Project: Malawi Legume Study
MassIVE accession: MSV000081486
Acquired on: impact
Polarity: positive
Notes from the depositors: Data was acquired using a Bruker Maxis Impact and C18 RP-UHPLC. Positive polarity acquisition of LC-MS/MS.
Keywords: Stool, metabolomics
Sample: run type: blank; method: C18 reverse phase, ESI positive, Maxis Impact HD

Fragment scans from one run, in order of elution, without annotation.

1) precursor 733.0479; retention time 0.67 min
[<149.009, 15>,<260.942, 24>,<271.930, 17>,<296.938, 12>,<348.833, 19>,<349.933, 15>,<350.042, 14>,<376.338, 17>,<377.014, 100>,<383.881, 17>,<394.768, 20>,<397.022, 30>,<405.914, 15>,<411.967, 13>,<431.990, 13>,<438.364, 20>,<450.908, 14>,<524.277, 14>,<546.911, 14>,<574.866, 15>,<602.020, 19>,<620.588, 19>,<622.026, 78>,<644.008, 33>,<645.029, 20>,<645.912, 15>,<659.960, 14>,<690.853, 17>]

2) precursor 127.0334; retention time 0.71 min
[<84.049, 10>,<84.957, 100>,<98.090, 22>,<100.027, 13>,<102.967, 14>,<109.030, 31>,<110.980, 20>,<117.012, 13>]

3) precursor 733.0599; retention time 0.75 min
[<113.107, 20>,<149.011, 22>,<218.903, 20>,<243.940, 15>,<335.240, 16>,<340.952, 15>,<341.253, 20>,<342.923, 21>,<357.943, 20>,<376.296, 22>,<376.753, 18>,<377.027, 22>,<397.033, 94>,<410.335, 16>,<423.053, 16>,<492.990, 16>,<528.853, 15>,<534.732, 15>,<539.999, 20>,<551.476, 23>,<579.851, 22>,<596.920, 15>,<603.026, 16>,<611.008, 15>,<622.030, 100>,<640.368, 20>,<644.000, 72>,<646.053, 15>]

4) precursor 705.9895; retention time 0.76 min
[<82.945, 8>,<115.037, 4>,<167.019, 5>,<168.941, 5>,<184.946, 6>,<305.916, 5>,<313.985, 5>,<337.994, 5>,<403.869, 5>,<414.950, 5>,<421.810, 5>,<431.926, 5>,<455.984, 10>,<462.844, 5>,<496.074, 4>,<498.009, 4>,<504.021, 6>,<534.128, 8>,<540.005, 6>,<584.821, 6>,<602.027, 15>,<603.995, 7>,<619.745, 4>,<622.017, 6>,<643.927, 12>,<644.009, 100>,<645.022, 20>,<705.983, 16>]

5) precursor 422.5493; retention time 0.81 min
[<131.007, 55>,<149.009, 33>,<165.030, 29>,<167.024, 58>,<183.210, 30>,<201.003, 52>,<223.005, 40>,<238.904, 44>,<245.885, 36>,<245.944, 30>,<279.000, 32>,<294.903, 29>,<300.888, 37>,<313.213, 33>,<331.217, 29>,<339.218, 40>,<340.996, 48>,<361.084, 38>,<373.722, 32>,<376.956, 38>,<377.031, 100>,<378.017, 33>,<385.993, 38>,<387.064, 33>,<399.014, 48>,<400.256, 40>,<403.025, 67>,<412.498, 38>]

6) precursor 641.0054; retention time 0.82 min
[<160.998, 30>,<224.977, 50>,<237.065, 41>,<265.952, 36>,<272.936, 38>,<321.912, 34>,<330.942, 28>,<333.078, 41>,<392.864, 52>,<403.035, 31>,<422.944, 31>,<425.021, 34>,<450.355, 31>,<456.152, 34>,<459.070, 42>,<501.823, 31>,<506.840, 31>,<508.866, 31>,<512.892, 34>,<512.927, 27>,<520.002, 36>,<581.994, 34>,<588.070, 50>,<592.460, 39>,<602.026, 100>,<622.062, 44>]

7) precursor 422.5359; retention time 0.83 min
[<131.000, 61>,<149.014, 49>,<152.992, 55>,<167.030, 78>,<180.991, 37>,<198.994, 71>,<201.007, 39>,<234.879, 47>,<259.121, 53>,<271.927, 43>,<287.947, 33>,<289.947, 75>,<296.821, 47>,<307.946, 47>,<312.137, 37>,<312.917, 37>,<323.080, 49>,<340.966, 67>,<353.398, 41>,<374.229, 51>,<375.247, 37>,<377.020, 100>,<382.945, 63>,<384.096, 41>,<386.021, 49>,<388.003, 63>,<397.020, 39>,<402.208, 47>]

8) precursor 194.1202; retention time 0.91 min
[<119.088, 6>,<123.030, 8>,<129.051, 9>,<135.044, 36>,<147.981, 8>,<168.039, 8>,<170.972, 14>,<174.979, 4>,<176.069, 5>,<183.015, 5>,<184.973, 6>,<194.120, 100>]

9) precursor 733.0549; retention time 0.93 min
[<106.865, 27>,<115.036, 49>,<230.969, 20>,<269.703, 18>,<280.972, 22>,<328.905, 19>,<331.958, 19>,<376.653, 27>,<377.019, 37>,<377.040, 33>,<380.960, 23>,<391.846, 23>,<421.270, 20>,<546.825, 18>,<552.335, 24>,<553.794, 25>,<563.965, 18>,<584.840, 21>,<587.058, 18>,<588.900, 20>,<593.771, 18>,<622.032, 100>,<624.863, 18>,<641.520, 30>,<643.946, 26>,<644.015, 89>,<678.985, 37>,<689.823, 26>]

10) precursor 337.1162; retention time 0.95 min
[<131.007, 48>,<136.934, 41>,<158.992, 26>,<239.040, 30>,<258.005, 100>,<262.998, 43>,<278.945, 31>,<289.143, 34>,<310.375, 49>,<314.934, 33>,<330.760, 33>]

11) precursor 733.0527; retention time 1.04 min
[<131.003, 27>,<149.014, 24>,<167.025, 25>,<291.934, 12>,<362.060, 12>,<370.351, 14>,<375.371, 14>,<376.109, 11>,<376.757, 19>,<377.014, 18>,<386.016, 18>,<389.097, 13>,<399.038, 11>,<410.879, 12>,<412.227, 24>,<416.874, 13>,<423.060, 13>,<425.994, 13>,<540.849, 12>,<583.015, 12>,<592.819, 11>,<616.882, 11>,<622.032, 100>,<623.035, 18>,<632.755, 19>,<644.006, 71>,<660.463, 18>,<675.865, 12>]

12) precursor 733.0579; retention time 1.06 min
[<113.108, 17>,<149.015, 30>,<168.987, 21>,<227.049, 18>,<228.938, 27>,<332.000, 19>,<356.865, 19>,<367.978, 20>,<371.006, 24>,<375.978, 18>,<377.015, 100>,<378.170, 19>,<393.971, 19>,<397.031, 26>,<403.929, 22>,<423.043, 21>,<479.980, 19>,<496.669, 18>,<510.686, 22>,<517.995, 18>,<520.812, 19>,<557.901, 28>,<615.475, 20>,<622.024, 100>,<623.011, 18>,<638.039, 26>,<644.013, 36>,<697.997, 23>]

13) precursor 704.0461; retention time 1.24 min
[<269.879, 7>,<290.934, 6>,<292.973, 7>,<300.936, 7>,<329.018, 10>,<335.007, 8>,<368.840, 10>,<383.823, 6>,<417.293, 6>,<419.945, 6>,<458.975, 7>,<465.408, 11>,<467.437, 7>,<468.933, 7>,<472.191, 7>,<518.011, 7>,<524.310, 10>,<528.973, 8>,<542.840, 8>,<579.830, 9>,<589.440, 6>,<602.019, 7>,<615.164, 6>,<619.683, 6>,<622.024, 16>,<643.845, 7>,<644.013, 100>,<645.002, 10>]

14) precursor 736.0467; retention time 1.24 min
[<115.035, 31>,<119.085, 24>,<131.001, 47>,<149.011, 30>,<167.021, 25>,<289.059, 22>,<289.956, 32>,<292.787, 25>,<331.103, 20>,<334.996, 26>,<361.957, 23>,<376.771, 22>,<377.015, 47>,<378.659, 21>,<386.020, 25>,<428.676, 20>,<456.456, 27>,<503.422, 21>,<541.006, 22>,<546.373, 21>,<590.765, 23>,<602.016, 27>,<610.147, 31>,<622.026, 100>,<623.030, 20>,<644.021, 96>,<645.004, 21>,<650.008, 39>]

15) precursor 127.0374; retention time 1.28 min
[<84.959, 60>,<98.972, 7>,<102.971, 24>,<127.038, 100>]

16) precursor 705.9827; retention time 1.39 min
[<183.007, 7>,<304.997, 6>,<321.918, 6>,<390.854, 6>,<395.018, 6>,<398.963, 7>,<435.392, 9>,<435.973, 6>,<474.874, 9>,<484.928, 6>,<517.795, 7>,<520.867, 7>,<541.150, 6>,<545.745, 7>,<551.126, 8>,<551.895, 6>,<556.954, 7>,<561.118, 8>,<581.775, 6>,<602.011, 12>,<611.168, 7>,<622.017, 9>,<635.326, 8>,<642.839, 8>,<644.008, 100>,<645.016, 17>,<645.312, 7>,<705.978, 19>]

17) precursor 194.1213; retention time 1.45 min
[<90.947, 8>,<117.012, 9>,<133.095, 10>,<134.970, 6>,<135.044, 11>,<137.968, 6>,<149.016, 14>,<149.058, 8>,<152.964, 5>,<170.035, 6>,<170.943, 5>,<170.972, 5>,<188.955, 5>,<189.006, 7>,<189.954, 7>,<194.118, 100>]

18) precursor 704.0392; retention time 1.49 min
[<84.020, 5>,<95.945, 5>,<196.958, 6>,<204.970, 6>,<352.951, 6>,<360.350, 6>,<376.951, 11>,<418.777, 8>,<456.004, 6>,<461.828, 5>,<479.868, 6>,<490.453, 6>,<506.227, 11>,<524.921, 7>,<561.995, 5>,<564.923, 6>,<565.944, 6>,<572.383, 7>,<591.103, 6>,<594.810, 6>,<602.019, 9>,<613.359, 5>,<618.561, 5>,<622.024, 7>,<622.978, 6>,<644.010, 100>,<645.012, 23>,<657.839, 8>]

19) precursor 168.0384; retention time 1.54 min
[<84.959, 100>,<93.067, 7>,<100.992, 8>,<102.967, 8>,<109.100, 11>,<111.041, 7>,<116.969, 7>,<120.981, 17>,<125.080, 7>,<125.986, 21>,<140.951, 7>,<143.998, 18>,<144.962, 7>,<144.997, 7>,<162.007, 32>,<163.017, 6>]

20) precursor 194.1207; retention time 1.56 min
[<95.088, 10>,<114.972, 6>,<130.963, 5>,<131.002, 7>,<133.065, 6>,<135.046, 19>,<141.970, 6>,<148.982, 8>,<149.014, 13>,<149.043, 9>,<152.966, 8>,<155.063, 12>,<166.918, 7>,<177.063, 7>,<179.003, 7>,<188.971, 6>,<194.119, 100>]

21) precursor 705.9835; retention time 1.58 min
[<228.975, 5>,<289.947, 4>,<290.037, 7>,<351.009, 5>,<361.926, 4>,<404.369, 5>,<430.862, 6>,<455.020, 5>,<455.990, 5>,<465.409, 6>,<483.805, 4>,<490.978, 4>,<506.494, 6>,<548.415, 6>,<557.861, 5>,<579.075, 4>,<602.019, 5>,<610.942, 6>,<625.488, 6>,<634.820, 4>,<639.998, 5>,<643.782, 4>,<643.934, 11>,<644.010, 100>,<645.017, 12>,<646.021, 7>,<665.966, 5>,<705.976, 15>]

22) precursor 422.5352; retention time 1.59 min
[<127.038, 34>,<131.000, 21>,<162.004, 28>,<176.004, 28>,<195.023, 29>,<220.938, 21>,<230.934, 32>,<237.021, 25>,<241.951, 26>,<253.014, 27>,<256.942, 31>,<267.938, 38>,<275.155, 25>,<282.948, 25>,<301.018, 38>,<317.014, 29>,<331.190, 46>,<335.065, 21>,<342.699, 39>,<346.982, 22>,<360.225, 22>,<373.042, 39>,<377.015, 100>,<379.009, 34>,<379.943, 28>,<384.820, 25>,<389.200, 33>,<401.448, 29>]

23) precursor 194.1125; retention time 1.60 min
[<89.057, 29>,<99.984, 22>,<125.022, 33>,<135.042, 100>,<140.997, 30>,<149.014, 23>,<150.105, 33>,<152.954, 38>,<169.957, 23>,<170.962, 26>,<171.961, 38>,<182.962, 41>]

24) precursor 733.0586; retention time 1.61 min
[<83.020, 34>,<131.001, 22>,<149.012, 48>,<219.970, 18>,<320.036, 21>,<340.936, 21>,<350.879, 20>,<377.018, 58>,<393.964, 21>,<444.186, 18>,<446.029, 17>,<463.088, 20>,<514.217, 17>,<514.602, 17>,<540.009, 21>,<542.014, 21>,<553.253, 17>,<601.890, 23>,<608.111, 19>,<609.073, 18>,<613.437, 23>,<615.827, 25>,<622.025, 42>,<623.030, 25>,<623.065, 22>,<643.874, 23>,<644.014, 100>,<674.585, 24>]

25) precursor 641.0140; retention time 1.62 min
[<214.996, 32>,<265.994, 30>,<317.314, 57>,<324.982, 28>,<325.204, 23>,<328.933, 27>,<333.951, 27>,<336.947, 34>,<348.873, 43>,<356.864, 32>,<358.026, 29>,<359.917, 47>,<384.036, 32>,<447.117, 41>,<448.398, 29>,<459.874, 34>,<464.916, 27>,<480.142, 20>,<487.932, 22>,<514.838, 25>,<523.479, 24>,<526.835, 23>,<531.139, 29>,<547.944, 30>,<602.024, 100>,<620.640, 28>,<622.029, 22>,<639.108, 28>]

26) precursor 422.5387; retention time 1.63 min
[<116.991, 10>,<131.001, 11>,<134.986, 11>,<149.009, 14>,<152.993, 11>,<154.978, 9>,<165.024, 11>,<185.947, 11>,<195.018, 11>,<210.918, 11>,<212.914, 10>,<220.974, 13>,<224.981, 12>,<232.021, 9>,<237.026, 10>,<291.034, 10>,<313.207, 10>,<322.956, 13>,<329.034, 12>,<332.925, 11>,<360.239, 15>,<363.833, 9>,<366.042, 12>,<369.873, 12>,<377.021, 100>,<384.913, 9>,<386.022, 14>,<395.971, 11>]

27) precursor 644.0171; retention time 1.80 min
[<194.981, 3>,<223.029, 3>,<248.896, 3>,<272.927, 3>,<298.017, 3>,<333.180, 3>,<338.927, 4>,<383.897, 3>,<387.095, 3>,<398.097, 3>,<410.920, 3>,<417.503, 4>,<426.955, 4>,<473.447, 5>,<477.975, 3>,<492.990, 3>,<498.334, 3>,<504.518, 4>,<534.895, 3>,<579.041, 3>,<599.172, 3>,<602.024, 12>,<604.951, 4>,<623.068, 3>,<641.033, 6>,<641.470, 4>,<641.757, 4>,<644.010, 100>]

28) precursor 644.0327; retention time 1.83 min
[<164.992, 19>,<208.968, 19>,<245.073, 18>,<254.945, 25>,<265.954, 22>,<269.011, 27>,<304.964, 19>,<337.108, 20>,<338.114, 21>,<345.220, 25>,<393.968, 20>,<420.934, 20>,<438.399, 22>,<482.558, 25>,<493.009, 19>,<497.989, 24>,<500.057, 19>,<513.906, 18>,<520.008, 18>,<530.973, 35>,<537.137, 19>,<541.849, 21>,<551.069, 18>,<601.991, 33>,<602.034, 39>,<622.034, 60>,<631.010, 32>,<641.017, 100>]

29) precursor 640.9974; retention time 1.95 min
[<169.822, 24>,<193.925, 16>,<218.856, 18>,<277.348, 24>,<277.913, 29>,<297.941, 15>,<335.076, 20>,<337.998, 17>,<345.391, 17>,<352.908, 30>,<371.881, 15>,<374.935, 26>,<418.995, 24>,<421.883, 17>,<435.058, 15>,<497.563, 17>,<498.881, 22>,<501.977, 16>,<504.450, 16>,<506.314, 22>,<551.944, 23>,<560.367, 17>,<560.874, 16>,<584.784, 21>,<597.117, 15>,<602.025, 79>,<622.033, 24>,<640.995, 100>]

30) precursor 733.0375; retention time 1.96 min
[<115.037, 46>,<131.000, 19>,<294.894, 22>,<305.992, 23>,<320.953, 21>,<377.016, 39>,<386.023, 43>,<397.037, 24>,<399.073, 20>,<415.980, 20>,<416.996, 31>,<423.010, 26>,<477.991, 23>,<501.986, 18>,<520.895, 18>,<571.791, 20>,<580.540, 20>,<587.394, 18>,<614.488, 24>,<620.816, 22>,<622.028, 100>,<623.025, 44>,<623.063, 19>,<636.678, 17>,<640.988, 23>,<644.013, 49>,<696.998, 17>,<698.037, 23>]

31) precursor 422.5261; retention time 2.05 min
[<89.860, 53>,<149.009, 100>,<150.011, 69>,<204.951, 65>,<225.980, 45>,<228.954, 47>,<229.925, 41>,<230.911, 67>,<245.941, 88>,<246.929, 47>,<247.929, 57>,<262.896, 41>,<263.927, 55>,<270.953, 55>,<293.959, 45>,<303.186, 47>,<309.941, 69>,<319.921, 41>,<322.894, 67>,<330.932, 41>,<331.208, 100>,<342.062, 53>,<344.880, 55>,<367.002, 61>,<369.430, 53>,<371.885, 57>,<377.005, 86>,<420.650, 49>]

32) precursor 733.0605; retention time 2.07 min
[<140.069, 30>,<149.015, 49>,<213.918, 33>,<245.939, 35>,<248.980, 35>,<357.935, 52>,<370.967, 31>,<376.720, 30>,<377.007, 72>,<440.778, 35>,<448.854, 31>,<468.887, 43>,<513.085, 30>,<534.905, 30>,<535.822, 31>,<540.008, 74>,<553.849, 37>,<554.506, 32>,<554.975, 35>,<594.509, 33>,<607.733, 40>,<622.032, 100>,<623.031, 49>,<636.778, 33>,<643.011, 33>,<644.007, 64>,<676.925, 31>,<709.017, 40>]

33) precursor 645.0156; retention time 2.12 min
[<229.079, 12>,<243.945, 22>,<276.906, 11>,<283.004, 18>,<313.209, 11>,<355.853, 14>,<378.957, 9>,<380.399, 13>,<396.652, 12>,<404.168, 13>,<410.103, 15>,<410.982, 11>,<468.394, 13>,<478.872, 9>,<491.166, 10>,<493.955, 11>,<501.862, 17>,<517.850, 13>,<517.999, 14>,<542.007, 11>,<548.975, 24>,<560.024, 11>,<562.905, 13>,<566.964, 13>,<596.958, 9>,<622.027, 12>,<642.017, 14>,<645.013, 100>]

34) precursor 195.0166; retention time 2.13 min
[<112.991, 50>,<135.042, 100>,<136.048, 28>,<142.959, 33>,<148.940, 38>,<154.921, 55>,<161.016, 53>,<167.026, 37>,<170.985, 50>,<171.036, 38>,<173.006, 33>,<186.934, 48>,<188.929, 48>,<191.011, 48>,<195.019, 65>]

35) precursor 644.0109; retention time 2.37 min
[<246.918, 2>,<274.923, 2>,<293.209, 2>,<322.939, 3>,<331.963, 2>,<360.923, 4>,<407.022, 3>,<425.365, 3>,<426.113, 3>,<445.947, 3>,<454.305, 3>,<466.780, 2>,<478.002, 3>,<508.876, 3>,<532.009, 3>,<534.354, 4>,<536.463, 4>,<540.012, 3>,<546.926, 3>,<562.032, 5>,<576.154, 3>,<586.830, 3>,<602.012, 4>,<622.021, 4>,<637.948, 2>,<641.010, 7>,<642.446, 3>,<644.012, 100>]

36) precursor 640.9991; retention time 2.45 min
[<170.092, 16>,<254.923, 17>,<260.974, 26>,<288.935, 17>,<296.835, 15>,<344.339, 15>,<371.964, 16>,<377.467, 20>,<395.043, 17>,<403.102, 20>,<409.103, 20>,<412.903, 17>,<432.951, 17>,<443.714, 15>,<444.463, 18>,<449.998, 15>,<452.799, 16>,<453.381, 19>,<453.493, 22>,<473.398, 15>,<497.995, 33>,<531.846, 19>,<571.969, 17>,<574.037, 19>,<602.034, 22>,<603.025, 24>,<622.025, 25>,<641.005, 100>]

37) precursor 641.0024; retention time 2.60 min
[<162.036, 23>,<261.026, 25>,<268.972, 40>,<294.941, 25>,<336.127, 22>,<366.018, 21>,<393.976, 25>,<407.069, 19>,<409.487, 30>,<438.930, 24>,<455.503, 19>,<457.449, 20>,<464.098, 22>,<488.842, 39>,<488.928, 22>,<498.355, 24>,<504.423, 19>,<533.079, 21>,<535.866, 22>,<554.488, 33>,<557.970, 23>,<570.601, 19>,<571.847, 25>,<602.023, 32>,<618.406, 20>,<622.005, 31>,<622.040, 54>,<641.011, 100>]

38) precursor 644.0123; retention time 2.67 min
[<167.025, 4>,<226.010, 4>,<242.935, 5>,<264.931, 7>,<276.976, 4>,<292.079, 4>,<296.040, 4>,<311.183, 4>,<331.968, 4>,<347.928, 6>,<393.972, 4>,<400.999, 4>,<465.121, 4>,<470.064, 4>,<480.466, 6>,<502.468, 4>,<507.572, 5>,<538.179, 4>,<539.015, 5>,<553.127, 4>,<596.522, 6>,<602.023, 4>,<603.057, 4>,<624.555, 5>,<640.991, 12>,<641.031, 7>,<641.500, 7>,<644.007, 100>]

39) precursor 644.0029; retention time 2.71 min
[<127.985, 32>,<196.883, 27>,<224.948, 28>,<227.789, 24>,<269.944, 22>,<301.943, 21>,<311.189, 22>,<320.993, 28>,<358.997, 22>,<392.653, 23>,<437.441, 34>,<458.916, 26>,<492.530, 30>,<499.892, 22>,<518.821, 27>,<528.017, 25>,<536.999, 25>,<546.511, 22>,<556.512, 29>,<559.301, 41>,<561.048, 37>,<584.469, 42>,<588.018, 28>,<602.046, 31>,<603.042, 22>,<619.054, 26>,<622.021, 38>,<641.004, 100>]

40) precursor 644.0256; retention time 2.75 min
[<233.907, 30>,<242.910, 27>,<246.039, 35>,<250.989, 28>,<314.891, 31>,<333.838, 41>,<336.026, 33>,<340.959, 27>,<344.304, 36>,<401.031, 33>,<433.964, 38>,<446.886, 31>,<455.966, 54>,<473.494, 30>,<479.406, 35>,<484.032, 28>,<486.020, 35>,<504.513, 32>,<537.200, 35>,<538.922, 28>,<544.935, 48>,<554.547, 43>,<573.408, 28>,<591.072, 47>,<595.947, 43>,<602.030, 100>,<641.013, 52>,<642.379, 28>]

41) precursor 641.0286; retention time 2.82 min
[<189.003, 56>,<225.137, 64>,<239.019, 59>,<268.985, 59>,<284.025, 62>,<290.926, 62>,<301.957, 59>,<306.806, 54>,<321.020, 69>,<333.257, 69>,<339.993, 90>,<344.993, 74>,<361.006, 54>,<366.296, 64>,<378.412, 79>,<387.221, 56>,<432.730, 59>,<443.481, 79>,<454.387, 56>,<467.000, 59>,<477.982, 72>,<495.861, 56>,<538.012, 64>,<544.906, 90>,<562.013, 97>,<574.818, 56>,<602.017, 100>,<603.047, 85>]

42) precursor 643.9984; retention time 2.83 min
[<149.063, 6>,<163.079, 3>,<201.047, 4>,<268.921, 3>,<273.059, 3>,<288.940, 3>,<309.901, 3>,<337.198, 3>,<350.877, 4>,<351.074, 4>,<369.001, 3>,<372.853, 3>,<420.515, 3>,<491.765, 3>,<503.492, 4>,<509.398, 3>,<509.999, 4>,<521.100, 4>,<542.966, 3>,<546.914, 6>,<556.921, 3>,<562.003, 3>,<578.804, 4>,<602.000, 3>,<602.037, 4>,<622.023, 4>,<641.008, 11>,<644.008, 100>]

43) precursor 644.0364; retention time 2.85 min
[<168.984, 26>,<189.014, 41>,<232.022, 27>,<243.942, 28>,<246.981, 26>,<298.997, 30>,<316.010, 30>,<329.950, 27>,<335.996, 33>,<336.926, 33>,<371.954, 30>,<373.964, 23>,<399.071, 27>,<416.285, 28>,<437.925, 30>,<438.891, 40>,<454.379, 38>,<455.902, 26>,<470.651, 37>,<483.391, 24>,<492.460, 40>,<492.849, 28>,<516.985, 30>,<600.304, 31>,<602.040, 45>,<605.955, 26>,<622.037, 42>,<641.000, 100>]

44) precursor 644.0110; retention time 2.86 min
[<206.979, 7>,<284.967, 4>,<285.973, 5>,<288.920, 4>,<316.939, 3>,<327.187, 4>,<332.937, 4>,<337.921, 4>,<345.892, 4>,<376.935, 4>,<407.369, 5>,<439.140, 3>,<447.100, 4>,<453.098, 4>,<469.003, 6>,<483.204, 6>,<488.111, 5>,<509.410, 4>,<510.798, 4>,<534.517, 6>,<545.478, 4>,<589.109, 4>,<602.037, 5>,<602.874, 4>,<617.978, 4>,<639.085, 4>,<641.005, 14>,<644.013, 100>]

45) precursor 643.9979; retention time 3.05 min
[<165.947, 28>,<188.071, 40>,<203.095, 31>,<283.033, 29>,<309.945, 36>,<335.858, 29>,<386.008, 35>,<400.891, 31>,<414.225, 39>,<462.146, 30>,<478.915, 40>,<508.120, 37>,<513.032, 29>,<521.072, 48>,<524.294, 29>,<539.951, 30>,<541.978, 31>,<549.507, 35>,<550.946, 33>,<551.084, 34>,<551.953, 36>,<600.424, 43>,<602.025, 40>,<602.977, 35>,<615.794, 39>,<640.280, 30>,<641.004, 100>,<641.508, 36>]

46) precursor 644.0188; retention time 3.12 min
[<162.990, 3>,<197.019, 4>,<230.112, 2>,<252.933, 3>,<279.012, 2>,<339.934, 3>,<396.948, 3>,<405.250, 2>,<432.191, 3>,<439.373, 4>,<450.901, 3>,<468.071, 3>,<470.001, 2>,<498.918, 2>,<502.510, 3>,<511.363, 2>,<519.077, 3>,<526.944, 3>,<548.528, 4>,<550.112, 3>,<557.673, 3>,<570.343, 3>,<582.372, 3>,<622.023, 6>,<641.007, 16>,<641.234, 3>,<641.488, 3>,<644.012, 100>]

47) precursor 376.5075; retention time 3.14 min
[<82.977, 20>,<131.001, 56>,<133.085, 17>,<134.080, 22>,<137.013, 15>,<147.115, 16>,<148.964, 14>,<149.014, 94>,<149.065, 26>,<149.132, 17>,<150.010, 15>,<151.978, 20>,<167.025, 100>,<177.109, 15>,<195.043, 26>,<220.971, 14>,<233.082, 17>,<275.071, 19>,<282.043, 16>,<301.024, 14>,<319.122, 16>,<323.056, 18>,<325.841, 15>,<331.216, 37>,<334.931, 15>,<346.894, 20>,<349.218, 13>,<371.975, 17>]

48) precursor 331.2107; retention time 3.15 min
[<130.985, 7>,<149.058, 19>,<183.090, 9>,<202.016, 5>,<207.992, 8>,<208.920, 7>,<217.035, 6>,<227.896, 8>,<234.998, 7>,<247.080, 9>,<250.947, 12>,<258.118, 10>,<259.060, 7>,<260.016, 6>,<261.926, 7>,<263.062, 6>,<275.042, 10>,<281.050, 7>,<286.063, 14>,<290.973, 6>,<291.127, 7>,<304.901, 6>,<304.989, 7>,<315.120, 16>,<329.100, 7>,<329.152, 7>,<329.187, 6>,<331.209, 100>]

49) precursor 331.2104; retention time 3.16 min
[<85.100, 11>,<118.993, 5>,<121.105, 9>,<149.065, 6>,<155.014, 5>,<169.036, 8>,<186.014, 5>,<191.019, 7>,<229.083, 6>,<237.010, 8>,<238.982, 8>,<240.113, 6>,<248.903, 5>,<263.046, 5>,<267.045, 6>,<280.003, 7>,<283.162, 5>,<285.943, 6>,<289.116, 5>,<290.026, 10>,<293.061, 6>,<294.056, 5>,<295.004, 5>,<295.965, 5>,<297.265, 5>,<311.076, 6>,<329.190, 22>,<331.212, 100>]

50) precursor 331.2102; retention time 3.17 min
[<113.131, 4>,<117.994, 4>,<149.059, 6>,<158.932, 6>,<184.993, 4>,<199.135, 4>,<210.942, 4>,<216.001, 7>,<221.032, 7>,<222.933, 3>,<227.034, 4>,<233.037, 4>,<235.068, 4>,<251.046, 4>,<252.942, 4>,<269.966, 4>,<273.879, 4>,<287.118, 3>,<291.043, 5>,<299.031, 4>,<300.033, 5>,<307.943, 4>,<321.002, 4>,<329.205, 11>,<331.209, 100>]

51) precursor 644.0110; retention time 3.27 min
[<211.032, 5>,<228.982, 5>,<337.112, 5>,<371.967, 4>,<372.963, 4>,<376.949, 5>,<381.310, 4>,<395.383, 6>,<437.996, 5>,<438.050, 5>,<447.839, 8>,<462.320, 5>,<465.823, 4>,<505.292, 5>,<513.846, 4>,<515.898, 4>,<517.041, 5>,<517.994, 6>,<519.948, 5>,<528.992, 5>,<545.958, 5>,<555.781, 4>,<602.061, 5>,<622.001, 7>,<622.029, 7>,<637.989, 6>,<641.007, 11>,<644.012, 100>]
